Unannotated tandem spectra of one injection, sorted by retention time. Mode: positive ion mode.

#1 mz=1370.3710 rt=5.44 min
Dominant, over 50%: 173.1285 | Intermediate, 10 to 50%: 102.0506 173.0950 174.1293 201.1231 240.1299 1370.3639 | Minor, up to 10%: 110.0719 120.0822 128.1063 180.1048 202.1227 227.1058 269.1261 269.1584 297.1436 297.1952 325.1870 332.1591 382.1978 404.2441 442.2658 481.1800 515.2708 524.2546 550.2319 612.2996 615.2985 630.3478 701.3577 709.2834 932.4396 1320.1316 1320.5817 1326.6140 1327.1353

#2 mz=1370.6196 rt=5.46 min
Dominant, over 50%: 173.1282 | Intermediate, 10 to 50%: 128.1050 129.0993 174.1312 175.1120 180.0996 201.0795 201.1217 211.1420 212.0985 213.1531 235.1087 270.1321 302.1362 362.1020 386.2508 404.2435 500.3197 599.2754 630.3438 691.2715 965.8062 1320.5541 1326.6389 1342.3807 | Minor, up to 10%: 128.9734 202.1237 226.1166 304.1417 481.1793 499.2815 569.2067 711.3344 955.8555 1278.2850 1327.6566

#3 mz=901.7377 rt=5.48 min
Dominant, over 50%: 173.1280 | Intermediate, 10 to 50%: 120.0816 129.1016 136.0779 155.0807 174.1314 175.1223 185.0965 186.1287 201.1226 203.1032 212.1001 219.0826 231.1020 247.0733 260.1060 362.1005 | Minor, up to 10%: 104.0551 110.0717 147.1081 156.0720 173.0923 181.0588 200.1007 242.1507 277.1126 310.2075 319.1781 332.1171 334.1402 343.1558 432.1990 449.1698 482.2717 630.3416 676.3995

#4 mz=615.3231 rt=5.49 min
Dominant, over 50%: 129.1003 159.0742 187.0693 229.1180 243.1368 300.1572 | Intermediate, 10 to 50%: 136.0735 141.0693 157.1318 171.0783 180.1061 187.1419 199.0732 199.1801 201.1233 215.1356 216.1395 217.1072 223.1106 227.1029 255.0563 257.1963 272.1625 275.1783 275.2083 301.1632 355.1805 401.1334 413.2309 429.1973 517.2795 569.3959 587.3029 593.2994 613.3401 613.3745

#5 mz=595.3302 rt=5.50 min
Dominant, over 50%: 201.1222 286.1052 343.1640 554.2398 | Intermediate, 10 to 50%: 103.0539 110.0708 115.0841 120.0819 126.0496 129.1001 130.0666 136.0693 155.0788 175.1176 187.1435 199.1802 213.1667 237.0882 260.1108 261.1633 268.0939 271.1738 287.1141 288.1997 304.1128 304.1659 344.1707 373.1840 399.1924 417.1958 529.3355 530.2758 549.2152 552.2305 553.2471 593.3138

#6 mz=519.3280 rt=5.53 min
Dominant, over 50%: 126.0199 131.0864 133.1030 145.0999 157.0992 159.1157 161.0946 171.1183 173.1336 177.1262 185.1319 187.1057 187.1446 201.1624 437.3038 517.3077 | Intermediate, 10 to 50%: 136.0760 149.0987 169.0987 175.1464 183.1166 184.0707 189.1252 191.1393 195.1156 201.1248 207.1370 219.1387 223.1429 229.1576 337.2497 419.2972 453.2935 463.2680 465.2986 471.3062

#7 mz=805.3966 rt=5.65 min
Dominant, over 50%: 120.0799 187.1075 215.1020 | Intermediate, 10 to 50%: 110.0728 129.1006 136.0748 157.0983 158.0886 173.1292 175.1207 188.1079 213.1654 221.1244 233.1620 235.1086 250.1205 260.1075 261.1602 262.1492 300.1435 306.1444 317.1477 362.1753 363.1736 401.2216 407.2037 419.2297 425.2169 475.2491 476.2456 532.2745 547.3101 586.2775 717.3188 723.4113 | Minor, up to 10%: 159.0869

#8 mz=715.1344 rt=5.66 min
Dominant, over 50%: 120.0804 129.1014 557.3639 704.4221 | Intermediate, 10 to 50%: 102.0530 110.0718 136.0748 143.1184 147.1129 167.0817 185.0907 187.1091 198.0826 198.1695 199.1770 213.0847 216.1356 217.1309 242.1492 242.1837 249.1236 260.1992 279.1856 280.1664 284.0869 298.1768 328.1167 330.1314 341.1465 355.2687 460.3091 476.2800 558.3608 587.3128 681.3725 697.8978

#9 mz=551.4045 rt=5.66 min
Dominant, over 50%: 551.4044 | Intermediate, 10 to 50%: 412.3172 511.3038 515.3849 533.3893 | Minor, up to 10%: 110.0679 112.0723 114.0934 119.0853 120.0789 126.0905 136.0765 143.1152 158.0965 159.0936 176.1024 180.0988 184.0726 187.1075 201.1258 227.1789 286.1322 337.2541 347.2364 357.1488 376.1674 394.3104 430.3292 448.3347 452.7096 479.3578 497.3714 512.2841 513.3187 534.3944 549.3651

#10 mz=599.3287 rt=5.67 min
Dominant, over 50%: 229.1552 | Intermediate, 10 to 50%: 137.0778 171.1133 183.1069 183.1498 184.1048 193.0984 200.1362 201.1218 211.1459 228.1323 230.1190 230.1565 233.0945 238.1199 240.1435 245.1269 251.1532 256.1257 259.1251 261.0878 262.0992 273.1499 299.1298 330.1549 357.1676 369.2292 488.2157 501.2851 516.2332 539.2810 551.1902 557.2936 575.3074 596.3704 597.3506

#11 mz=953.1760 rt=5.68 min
Dominant, over 50%: 110.0707 129.1011 136.0753 242.1824 341.1499 953.1760 | Intermediate, 10 to 50%: 111.0758 120.0797 130.0622 130.0847 167.0818 173.0893 173.1273 197.1686 211.1456 221.1214 223.1051 228.1787 245.1862 260.1973 280.1640 298.1809 378.1336 383.1203 387.1991 427.2285 557.3565 704.4425 755.3281 791.8915 792.9379 811.0884 852.4604 852.8007 920.5211 947.1818

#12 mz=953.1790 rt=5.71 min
Dominant, over 50%: 120.0789 129.0997 136.0747 173.1299 341.1448 953.1694 | Intermediate, 10 to 50%: 128.1024 147.1114 166.0630 167.0811 171.0742 173.0919 183.1473 185.1661 201.1226 204.0914 215.1378 235.1168 242.1469 255.1360 260.1979 299.1367 345.1429 385.2565 421.7282 488.1559 507.3277 517.2037 527.2854 558.2466 660.4031 852.5069 853.1437 853.4832 934.3926 951.4952

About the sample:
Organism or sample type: Mus musculus
MS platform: maXis
Preparation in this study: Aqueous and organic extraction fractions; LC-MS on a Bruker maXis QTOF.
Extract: aqueous
Study: Mouse dataset
